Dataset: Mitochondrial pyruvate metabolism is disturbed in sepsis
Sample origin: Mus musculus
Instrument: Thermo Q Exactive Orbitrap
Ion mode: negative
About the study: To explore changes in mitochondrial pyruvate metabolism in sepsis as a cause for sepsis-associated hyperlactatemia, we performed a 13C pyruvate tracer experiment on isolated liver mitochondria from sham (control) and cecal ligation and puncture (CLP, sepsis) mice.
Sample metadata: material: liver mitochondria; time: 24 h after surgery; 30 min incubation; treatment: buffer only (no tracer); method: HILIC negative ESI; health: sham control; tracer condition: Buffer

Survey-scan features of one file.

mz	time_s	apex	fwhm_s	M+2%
356.182	529	5.1e5	8	-
146.046	529	2.7e6	40	-
124.991	529	1.2e6	5	-
149.045	529	7.9e5	10	-
318.226	530	3.7e6	98	-
304.211	530	9.6e5	6	-
310.104	530	5.4e5	10	-
134.894	531	3.3e6	6	-
132.946	531	2.6e6	8	-
298.141	531	1.1e6	8	29
136.891	531	1.0e6	6	-
134.943	531	9.2e5	7	-
294.182	531	7.6e5	7	-
189.881	531	7.0e5	6	-
332.138	531	7.0e5	6	-
211.929	531	3.8e6	8	33
210.931	531	2.6e6	7	-
189.863	531	1.8e6	18	-
187.884	531	1.2e6	6	-
188.866	531	8.6e5	14	-
232.087	531	7.2e5	6	-
212.926	531	7.1e5	7	-
233.077	531	6.5e5	7	-
270.138	531	6.4e5	5	-
72.943	531	6.3e5	5	-
70.946	531	6.3e5	5	-
319.230	531	6.0e5	87	-
272.154	531	5.3e5	5	-
191.860	531	5.2e5	11	-
127.873	531	5.1e5	5	-
234.084	531	4.7e5	6	-
212.928	531	4.4e5	8	-
292.094	532	4.4e5	9	-
242.077	533	8.4e5	10	-
321.229	533	8.1e5	9	33
293.931	533	6.0e5	7	-
377.083	533	2.1e6	8	30
229.082	533	1.9e6	13	-
154.928	533	1.5e6	8	-
194.095	533	1.4e6	8	-
130.957	533	9.0e5	7	-
156.925	533	5.0e5	7	-
72.993	534	1.7e6	130	-
116.972	534	1.4e6	7	-
210.090	534	9.0e5	9	-
346.294	534	5.4e5	9	-
236.970	535	1.1e7	40	-
338.107	535	1.8e6	12	-
122.907	535	8.3e5	21	-
139.080	536	1.1e7	4	-
208.983	538	2.0e6	13	-
187.072	538	1.3e6	13	-
215.053	539	7.8e5	14	-
206.960	539	7.4e5	14	-
187.001	540	1.4e6	13	-
199.022	540	9.8e5	18	-
115.921	540	1.4e7	8	-
204.965	540	2.0e6	14	-
205.962	540	1.7e6	13	-
201.038	540	1.4e6	11	-
137.068	540	5.4e5	12	-
138.074	541	2.5e6	12	-
138.077	541	6.5e5	11	-
431.139	541	5.4e5	14	-
174.002	541	5.3e5	15	-
227.139	542	1.0e7	29	-
171.027	542	4.8e6	16	-
113.024	542	2.3e6	4	-
221.083	542	6.1e5	12	-
115.921	542	1.3e7	3	-
203.082	542	4.5e6	16	-
99.009	543	1.7e6	6	-
243.097	543	1.6e6	21	-
185.012	543	8.4e5	13	-
210.038	543	6.4e5	13	-
119.035	544	6.4e6	148	-
157.012	544	7.7e5	117	-
144.045	544	7.1e5	19	-
175.024	544	4.6e5	18	-
155.002	546	1.1e7	17	-
245.113	547	9.4e6	17	-
286.089	550	2.3e6	15	-
123.009	550	4.5e5	256	-
322.112	551	1.1e6	13	-
155.002	552	1.2e7	71	-
99.009	552	1.9e6	12	-
483.132	552	5.8e5	41	-
311.013	552	5.5e5	14	-
206.967	553	6.8e5	76	-
230.014	553	4.6e5	16	-
229.011	555	7.9e6	17	-
402.132	555	7.9e5	128	-
249.054	556	1.3e6	15	-
289.031	557	2.2e6	16	-
302.232	560	1.5e6	178	-
223.019	560	1.7e6	184	-
169.017	561	2.2e6	33	-
99.009	561	1.8e6	3	-
345.273	561	6.0e5	65	-
110.025	561	5.2e5	196	-
